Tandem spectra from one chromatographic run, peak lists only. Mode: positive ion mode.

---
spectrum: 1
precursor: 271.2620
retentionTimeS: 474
mz: [107.080, 111.081, 117.051, 181.157, 201.170, 238.166, 241.845, 251.241, 253.124, 271.259]
rel_int: [17, 19, 10, 10, 8, 13, 5, 14, 9, 100]

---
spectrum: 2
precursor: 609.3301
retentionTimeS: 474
mz: [109.092, 115.075, 165.133, 179.144, 195.073, 206.145, 257.186, 261.110, 262.974, 273.146, 278.157, 279.206, 281.188, 287.169, 288.206, 293.030, 295.199, 338.212, 361.939, 365.139, 407.205, 423.340, 441.128, 441.344, 443.313, 468.301, 469.301, 497.209, 507.215, 507.263, 553.246, 554.240, 595.445, 606.467, 607.449, 609.328]
rel_int: [20, 12, 14, 18, 13, 11, 10, 15, 9, 12, 14, 8, 10, 10, 10, 16, 13, 14, 9, 10, 15, 10, 14, 11, 10, 10, 11, 11, 10, 14, 27, 19, 14, 13, 15, 100]

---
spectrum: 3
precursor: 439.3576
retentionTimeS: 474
mz: [90.961, 111.049, 119.079, 121.104, 139.078, 171.125, 175.158, 180.993, 189.159, 191.175, 202.143, 203.180, 209.185, 220.168, 229.162, 241.155, 256.124, 257.183, 271.169, 284.293, 299.260, 309.163, 337.206, 373.231, 377.380, 378.157, 393.341, 417.051, 419.367, 421.320, 421.355, 422.351, 423.227, 437.229, 437.270, 437.331]
rel_int: [32, 31, 32, 46, 43, 17, 24, 23, 31, 55, 18, 17, 25, 18, 17, 20, 43, 41, 34, 26, 22, 20, 26, 22, 24, 25, 18, 33, 24, 34, 100, 51, 18, 29, 35, 50]

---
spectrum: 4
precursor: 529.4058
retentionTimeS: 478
mz: [177.154, 183.120, 194.124, 223.058, 230.140, 243.100, 249.187, 251.175, 253.142, 269.146, 270.150, 275.197, 279.238, 291.209, 307.114, 313.222, 331.259, 333.228, 382.199, 388.315, 403.228, 408.334, 449.345, 467.359, 477.394, 485.300, 486.340, 498.404, 509.174, 510.381, 511.359, 526.373, 526.419, 527.377, 527.445, 529.404]
rel_int: [11, 17, 16, 18, 9, 9, 14, 6, 11, 10, 15, 16, 10, 10, 14, 7, 17, 13, 5, 17, 14, 13, 11, 7, 10, 9, 8, 12, 13, 7, 8, 10, 19, 28, 14, 100]

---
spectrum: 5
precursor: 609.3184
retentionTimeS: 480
mz: [101.060, 167.048, 195.101, 207.092, 233.063, 233.220, 250.221, 251.032, 275.263, 277.144, 279.207, 295.246, 303.211, 307.163, 313.292, 317.066, 319.231, 319.273, 323.254, 324.292, 333.154, 349.214, 366.082, 406.216, 408.183, 416.301, 551.243, 553.256, 566.348, 579.365, 591.516, 605.427, 607.175, 607.247, 607.348, 607.458]
rel_int: [18, 12, 13, 11, 11, 12, 8, 10, 9, 8, 12, 10, 13, 8, 15, 9, 9, 12, 13, 9, 9, 8, 8, 9, 9, 9, 12, 10, 11, 9, 11, 9, 15, 8, 100, 17]

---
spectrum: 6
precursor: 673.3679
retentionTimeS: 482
mz: [90.055, 101.089, 117.091, 137.105, 144.917, 158.127, 175.114, 189.157, 232.157, 244.139, 251.114, 255.153, 279.124, 279.997, 307.147, 311.179, 349.271, 371.189, 371.232, 407.167, 407.201, 408.183, 415.949, 447.286, 483.361, 488.056, 543.228, 563.337, 599.317, 618.299, 621.324, 622.464, 656.366, 671.465, 671.516, 673.364]
rel_int: [8, 7, 12, 11, 6, 8, 8, 6, 9, 8, 7, 6, 6, 6, 8, 6, 7, 6, 12, 12, 17, 17, 6, 6, 7, 6, 9, 6, 6, 11, 6, 6, 6, 15, 7, 100]

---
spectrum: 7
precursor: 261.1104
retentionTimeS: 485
mz: [196.855, 261.108]
rel_int: [2, 100]

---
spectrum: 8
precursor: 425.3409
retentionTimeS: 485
mz: [161.134, 163.111, 171.091, 175.058, 175.150, 180.988, 191.181, 204.176, 231.069, 231.138, 237.051, 253.195, 259.204, 265.253, 269.222, 292.994, 293.102, 293.230, 311.118, 312.219, 323.279, 343.267, 364.233, 367.148, 367.195, 391.312, 405.299, 405.333, 406.373, 408.330, 409.282, 409.345, 423.194, 423.266, 423.297, 423.362]
rel_int: [32, 22, 23, 26, 34, 100, 24, 20, 31, 21, 23, 21, 21, 25, 35, 23, 23, 26, 24, 21, 23, 22, 27, 22, 53, 27, 30, 22, 26, 38, 23, 42, 29, 22, 35, 23]

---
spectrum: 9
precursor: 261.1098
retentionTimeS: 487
mz: [105.057, 261.108]
rel_int: [7, 100]

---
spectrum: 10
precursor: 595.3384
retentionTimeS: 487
mz: [95.052, 97.100, 133.093, 149.048, 155.075, 157.091, 181.083, 189.113, 195.148, 221.118, 229.113, 229.168, 233.171, 235.085, 257.172, 257.980, 277.186, 289.200, 311.201, 329.222, 332.230, 411.308, 420.328, 433.347, 437.340, 445.221, 479.122, 539.292, 540.267, 540.318, 541.464, 559.448, 577.419, 577.516, 593.394, 593.472]
rel_int: [46, 64, 60, 29, 53, 57, 32, 44, 38, 34, 41, 64, 45, 43, 30, 36, 49, 38, 49, 34, 34, 42, 36, 28, 42, 28, 57, 32, 44, 28, 40, 36, 38, 55, 100, 58]

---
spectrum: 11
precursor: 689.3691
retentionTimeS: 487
mz: [115.076, 117.093, 123.000, 158.116, 159.143, 169.001, 175.128, 186.114, 195.046, 215.018, 215.113, 216.156, 243.080, 244.159, 267.112, 273.177, 291.217, 295.225, 305.073, 326.196, 333.158, 395.221, 423.196, 448.268, 479.250, 488.303, 497.266, 498.304, 505.336, 524.480, 621.403, 622.461, 633.285, 686.438, 686.529, 687.460]
rel_int: [48, 91, 45, 55, 31, 42, 73, 35, 39, 30, 46, 34, 44, 35, 56, 62, 31, 42, 39, 35, 32, 32, 53, 37, 69, 30, 100, 34, 66, 30, 52, 31, 75, 40, 53, 95]

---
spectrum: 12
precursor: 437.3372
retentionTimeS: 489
mz: [149.103, 156.087, 174.082, 204.029, 237.145, 247.158, 249.149, 267.171, 288.280, 317.244, 333.231, 369.348, 382.282, 392.360, 397.241, 419.224, 421.376, 435.268, 435.386]
rel_int: [64, 66, 75, 25, 77, 60, 48, 44, 62, 56, 45, 74, 100, 36, 58, 85, 52, 41, 38]

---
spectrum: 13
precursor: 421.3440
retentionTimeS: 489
mz: [91.060, 109.079, 119.087, 123.106, 157.094, 159.112, 164.147, 165.167, 170.997, 171.110, 177.164, 178.178, 180.992, 185.128, 189.162, 195.124, 196.059, 201.150, 211.146, 213.140, 225.162, 229.198, 230.207, 231.152, 232.179, 239.157, 241.193, 243.204, 270.229, 283.207, 283.240, 290.253, 309.241, 327.259, 351.271, 367.164]
rel_int: [21, 16, 20, 18, 14, 14, 15, 14, 13, 17, 29, 17, 100, 18, 19, 19, 15, 13, 20, 16, 16, 18, 25, 27, 17, 16, 14, 22, 15, 14, 17, 17, 15, 13, 16, 18]

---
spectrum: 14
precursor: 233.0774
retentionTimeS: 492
mz: [233.073]
rel_int: [100]

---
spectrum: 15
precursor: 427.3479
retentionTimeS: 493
mz: [86.106, 109.097, 115.070, 123.105, 125.060, 125.123, 127.078, 143.071, 147.084, 156.182, 157.072, 171.119, 179.142, 191.168, 192.172, 199.147, 201.104, 203.151, 207.167, 215.127, 217.203, 231.198, 244.156, 246.233, 267.202, 267.260, 268.257, 279.215, 301.245, 366.334, 408.392, 409.327, 409.359, 410.329, 425.370, 427.348]
rel_int: [6, 9, 5, 8, 27, 7, 7, 41, 5, 5, 7, 8, 7, 6, 5, 5, 5, 5, 6, 5, 8, 5, 5, 7, 8, 16, 10, 5, 5, 5, 5, 10, 10, 9, 24, 100]

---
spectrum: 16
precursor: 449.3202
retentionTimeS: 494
mz: [147.126, 261.178, 289.038, 289.720, 359.315, 383.291, 393.340, 401.333, 404.756, 409.314, 409.351, 430.318, 430.350, 433.324, 445.007, 447.371, 449.318]
rel_int: [6, 7, 2, 3, 7, 6, 3, 2, 1, 4, 2, 6, 5, 5, 2, 7, 100]

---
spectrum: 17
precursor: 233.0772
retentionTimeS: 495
mz: [82.057]
rel_int: [100]

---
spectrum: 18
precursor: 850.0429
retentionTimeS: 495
mz: [127.080, 155.110, 175.149, 199.147, 237.062, 245.930, 297.188, 315.234, 316.270, 322.243, 323.060, 337.122, 373.164, 407.370, 439.376, 443.229, 453.204, 461.009, 463.353, 469.368, 481.476, 556.333, 563.968, 589.478, 637.012, 650.540, 675.967, 695.824, 717.331, 803.590, 804.905, 807.998, 808.991, 812.646, 847.584, 848.464]
rel_int: [16, 24, 21, 13, 20, 11, 19, 16, 18, 12, 23, 13, 13, 17, 20, 21, 20, 15, 13, 27, 11, 20, 15, 13, 15, 11, 12, 15, 12, 18, 13, 100, 18, 16, 22, 15]

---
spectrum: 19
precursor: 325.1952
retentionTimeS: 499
mz: [127.109, 209.130, 213.048, 261.885, 265.257, 301.785, 307.189, 323.176]
rel_int: [73, 86, 100, 80, 79, 32, 75, 32]

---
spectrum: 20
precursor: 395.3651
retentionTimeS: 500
mz: [81.066, 106.073, 107.085, 111.040, 117.081, 125.144, 137.134, 157.091, 159.111, 161.108, 161.134, 175.153, 177.154, 193.201, 201.162, 206.184, 207.218, 209.133, 217.195, 227.174, 255.205, 273.265, 275.265, 286.254, 287.259, 289.288, 295.249, 299.249, 324.300, 333.903, 338.108, 341.282, 393.181, 393.281, 393.337, 395.360]
rel_int: [41, 39, 39, 33, 24, 32, 33, 44, 31, 31, 27, 91, 12, 22, 27, 32, 30, 33, 32, 37, 34, 21, 28, 48, 18, 32, 24, 22, 29, 17, 18, 22, 22, 20, 46, 100]

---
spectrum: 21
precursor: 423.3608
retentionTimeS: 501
mz: [95.090, 119.081, 121.104, 152.997, 153.121, 162.977, 173.131, 175.117, 175.144, 179.135, 180.993, 189.166, 191.179, 199.148, 201.150, 203.178, 205.198, 207.172, 217.190, 218.196, 229.170, 231.178, 232.223, 233.190, 237.050, 245.217, 246.206, 257.187, 265.215, 312.135, 327.276, 339.282, 365.117, 368.177, 421.350, 423.356]
rel_int: [9, 19, 13, 9, 10, 10, 8, 10, 13, 14, 41, 14, 28, 8, 9, 29, 16, 14, 8, 17, 10, 18, 13, 9, 14, 10, 10, 9, 7, 9, 8, 11, 8, 11, 9, 100]

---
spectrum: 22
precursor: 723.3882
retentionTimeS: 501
mz: [118.075, 125.042, 163.117, 181.087, 217.176, 221.224, 233.175, 241.190, 251.088, 258.224, 260.135, 307.195, 312.017, 389.238, 398.392, 415.377, 421.190, 443.229, 447.289, 449.323, 463.206, 475.221, 499.130, 521.240, 522.270, 537.182, 555.184, 636.417, 667.333, 668.321, 679.320, 707.680, 709.898, 721.276, 721.554, 723.390]
rel_int: [7, 6, 6, 7, 8, 6, 8, 6, 9, 6, 6, 6, 8, 7, 6, 6, 5, 6, 9, 6, 6, 7, 7, 9, 6, 8, 8, 6, 10, 7, 6, 6, 6, 6, 6, 100]

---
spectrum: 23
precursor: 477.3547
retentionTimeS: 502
mz: [113.132, 193.134, 195.100, 206.132, 231.142, 251.065, 279.208, 369.148, 417.200, 437.292, 437.312, 455.349, 459.316, 460.386, 474.964, 475.335, 475.402, 477.352]
rel_int: [4, 2, 5, 3, 3, 4, 1, 2, 3, 1, 1, 2, 2, 2, 3, 5, 2, 100]

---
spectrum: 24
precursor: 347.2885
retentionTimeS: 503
mz: [164.083, 219.208, 297.372, 327.302, 347.286]
rel_int: [17, 12, 5, 11, 100]

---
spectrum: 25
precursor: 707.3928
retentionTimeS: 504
mz: [99.085, 101.102, 115.080, 116.074, 117.093, 175.132, 216.163, 217.105, 233.148, 233.180, 262.183, 279.160, 294.998, 305.086, 314.012, 337.020, 337.104, 365.124, 451.233, 475.167, 477.238, 483.377, 505.276, 537.404, 577.267, 578.246, 595.241, 605.292, 605.351, 607.367, 613.370, 651.309, 652.324, 653.347, 705.540, 707.397]
rel_int: [2, 2, 3, 2, 5, 9, 2, 2, 1, 4, 1, 1, 2, 1, 2, 2, 8, 5, 2, 2, 1, 2, 2, 2, 5, 1, 2, 2, 2, 2, 2, 8, 3, 2, 2, 100]

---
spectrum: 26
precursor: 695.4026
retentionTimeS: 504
mz: [119.989, 163.066, 197.105, 207.091, 229.158, 255.226, 267.240, 283.202, 285.127, 286.153, 290.278, 291.212, 310.253, 315.253, 323.145, 325.182, 327.036, 337.030, 337.304, 338.328, 339.367, 344.994, 350.117, 356.351, 366.211, 403.139, 465.187, 521.257, 521.283, 549.234, 551.276, 592.292, 693.305, 693.372, 693.412, 693.479]
rel_int: [65, 78, 69, 65, 71, 73, 59, 76, 49, 60, 49, 76, 73, 56, 56, 48, 66, 54, 53, 100, 73, 56, 60, 88, 51, 56, 51, 63, 61, 55, 48, 48, 53, 82, 78, 74]

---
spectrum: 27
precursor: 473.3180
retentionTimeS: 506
mz: [115.080, 161.130, 173.027, 215.101, 219.140, 249.056, 250.073, 267.196, 277.323, 304.993, 305.071, 305.128, 305.250, 306.143, 307.130, 308.255, 337.103, 339.192, 347.219, 361.160, 361.198, 361.993, 362.203, 363.206, 364.198, 411.261, 413.298, 415.386, 417.186, 417.247, 418.254, 419.267, 436.179, 457.355, 469.973, 470.340]
rel_int: [18, 18, 13, 14, 17, 76, 12, 14, 18, 22, 24, 53, 23, 20, 14, 8, 12, 16, 22, 26, 100, 8, 41, 17, 13, 24, 20, 17, 23, 77, 21, 17, 30, 12, 19, 7]

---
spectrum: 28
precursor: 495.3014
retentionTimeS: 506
mz: [124.072, 159.126, 187.138, 191.098, 195.109, 207.093, 209.112, 310.004, 439.185, 453.364, 477.347, 480.546, 492.342, 492.438, 493.245, 493.381, 493.440, 493.729]
rel_int: [51, 39, 40, 39, 52, 53, 100, 38, 16, 38, 34, 9, 37, 53, 25, 36, 35, 8]

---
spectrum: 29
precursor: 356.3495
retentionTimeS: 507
mz: [107.085, 111.073, 320.223, 338.330, 339.203, 339.365]
rel_int: [69, 100, 96, 81, 62, 85]

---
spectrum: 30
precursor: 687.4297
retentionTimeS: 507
mz: [177.019, 179.035, 207.022, 221.006, 223.035, 225.015, 225.036, 226.047, 249.001, 251.016, 267.009, 269.018, 284.175, 295.005, 297.020, 313.010, 315.034, 316.044, 323.063, 369.091, 371.032, 371.091, 383.198, 425.129, 427.155, 428.120, 428.173, 429.150, 481.199, 483.070, 483.225, 484.213, 557.300, 613.355, 614.339, 685.519]
rel_int: [25, 10, 36, 23, 15, 29, 23, 11, 20, 24, 11, 19, 11, 34, 98, 15, 100, 11, 13, 11, 10, 13, 11, 16, 41, 10, 9, 12, 22, 11, 51, 12, 17, 53, 17, 12]

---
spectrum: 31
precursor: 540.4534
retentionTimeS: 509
mz: [111.098, 138.091, 139.092, 151.109, 156.110, 167.091, 174.087, 174.112, 175.105, 191.066, 201.085, 250.070, 261.169, 282.270, 299.290, 413.330, 426.355, 497.345, 519.328, 522.290, 522.458, 523.350, 523.456, 524.557, 527.930, 529.963, 537.224, 537.367, 537.551, 537.700, 538.327, 538.376, 538.432, 540.458]
rel_int: [6, 20, 6, 11, 7, 2, 3, 19, 7, 9, 5, 5, 4, 10, 12, 7, 4, 8, 4, 3, 9, 6, 7, 2, 3, 3, 6, 7, 4, 3, 7, 4, 3, 100]

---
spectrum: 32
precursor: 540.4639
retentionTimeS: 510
mz: [95.022, 95.048, 100.107, 121.067, 122.068, 126.087, 127.092, 154.089, 156.102, 163.070, 174.073, 174.116, 186.097, 193.078, 193.155, 199.144, 213.158, 235.129, 241.114, 261.110, 261.144, 263.158, 282.273, 283.269, 297.257, 299.306, 317.185, 328.292, 378.385, 474.421, 504.330, 522.440, 523.445, 537.423, 537.539, 540.464]
rel_int: [9, 9, 6, 7, 5, 9, 5, 8, 13, 5, 10, 22, 8, 6, 8, 9, 11, 6, 7, 9, 7, 8, 9, 6, 7, 7, 6, 8, 7, 9, 6, 10, 6, 8, 5, 100]

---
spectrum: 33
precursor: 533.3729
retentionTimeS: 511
mz: [136.968, 183.096, 189.168, 206.047, 225.123, 246.232, 249.084, 261.262, 325.203, 363.167, 412.359, 491.689, 494.413, 514.303, 531.348, 531.407]
rel_int: [64, 40, 44, 53, 93, 80, 75, 64, 49, 100, 100, 24, 78, 78, 76, 58]

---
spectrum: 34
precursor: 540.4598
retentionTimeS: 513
mz: [111.083, 122.035, 128.080, 138.094, 156.106, 164.908, 173.095, 187.097, 217.092, 219.135, 245.238, 271.248, 282.129, 282.262, 283.156, 283.254, 299.290, 301.279, 313.228, 365.221, 378.347, 413.001, 440.369, 449.422, 463.344, 474.277, 485.316, 505.419, 522.406, 522.444, 523.401, 537.315, 538.345, 538.484, 538.543, 540.454]
rel_int: [11, 9, 12, 10, 13, 8, 9, 6, 4, 13, 17, 8, 6, 9, 12, 5, 9, 10, 7, 7, 7, 8, 6, 7, 6, 6, 9, 8, 16, 23, 12, 5, 11, 7, 5, 100]

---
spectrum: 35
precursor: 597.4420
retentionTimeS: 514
mz: [95.086, 120.091, 161.125, 171.117, 199.153, 205.162, 205.193, 207.202, 211.128, 215.135, 243.215, 259.204, 280.220, 285.214, 286.226, 287.244, 299.255, 300.243, 310.264, 321.229, 353.294, 391.338, 405.344, 406.346, 423.288, 423.361, 424.338, 424.372, 441.260, 564.517, 577.494, 578.535, 581.525, 582.266, 594.464, 595.329]
rel_int: [7, 8, 9, 6, 5, 6, 7, 6, 6, 6, 6, 7, 7, 6, 7, 6, 11, 6, 8, 6, 10, 7, 8, 6, 12, 100, 13, 13, 7, 9, 7, 6, 6, 7, 8, 7]

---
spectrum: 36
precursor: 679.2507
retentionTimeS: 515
mz: [159.079, 227.139, 237.113, 243.105, 249.914, 255.092, 270.139, 284.308, 298.268, 306.212, 307.202, 337.079, 337.113, 365.023, 365.061, 365.135, 365.290, 366.146, 367.165, 389.276, 395.154, 411.342, 413.209, 431.371, 449.377, 475.270, 493.193, 509.211, 518.311, 647.459, 661.435, 661.494, 676.402, 676.456, 677.405, 677.465]
rel_int: [17, 14, 15, 16, 17, 19, 23, 10, 12, 13, 11, 12, 39, 10, 16, 100, 12, 10, 10, 14, 14, 11, 10, 17, 17, 10, 15, 18, 11, 12, 10, 13, 12, 23, 20, 65]

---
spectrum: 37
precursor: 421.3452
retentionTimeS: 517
mz: [97.103, 107.089, 121.106, 149.146, 161.101, 163.128, 165.131, 175.122, 177.163, 179.101, 180.978, 180.992, 181.979, 182.000, 185.134, 202.137, 203.143, 203.172, 209.061, 217.099, 217.116, 217.164, 217.200, 227.183, 243.075, 249.131, 311.127, 335.244, 349.163, 373.372, 401.412, 402.385, 403.215, 419.186, 419.296, 421.341]
rel_int: [10, 27, 12, 13, 21, 12, 12, 20, 48, 12, 24, 20, 13, 12, 15, 14, 11, 13, 14, 13, 17, 25, 29, 18, 12, 11, 14, 10, 15, 14, 11, 11, 20, 17, 16, 100]

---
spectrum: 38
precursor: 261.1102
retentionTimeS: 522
mz: [125.029, 261.108]
rel_int: [9, 100]

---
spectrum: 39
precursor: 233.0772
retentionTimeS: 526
mz: [95.086]
rel_int: [100]

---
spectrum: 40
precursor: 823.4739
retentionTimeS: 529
mz: [117.084, 157.122, 175.144, 183.109, 189.110, 248.059, 275.206, 305.131, 325.284, 337.082, 356.036, 367.110, 389.236, 447.290, 465.178, 475.166, 506.389, 511.201, 531.393, 561.931, 609.294, 621.331, 621.381, 637.261, 665.328, 693.283, 693.334, 721.358, 723.400, 767.350, 767.443, 768.401, 820.560, 821.459, 821.583, 823.474]
rel_int: [2, 2, 2, 2, 2, 2, 2, 2, 2, 3, 2, 3, 2, 2, 2, 2, 3, 2, 2, 2, 2, 2, 3, 3, 3, 5, 4, 3, 2, 4, 3, 7, 2, 5, 3, 100]

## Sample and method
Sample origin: Homo sapiens
Acquired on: maXis
Preparation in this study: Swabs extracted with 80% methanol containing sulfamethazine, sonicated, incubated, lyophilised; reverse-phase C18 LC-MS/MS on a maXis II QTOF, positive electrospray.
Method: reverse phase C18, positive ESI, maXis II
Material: skin swab
Clinical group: deceased
Extract: 80% methanol
Treatment: decomposition of donor body outdoors
Project: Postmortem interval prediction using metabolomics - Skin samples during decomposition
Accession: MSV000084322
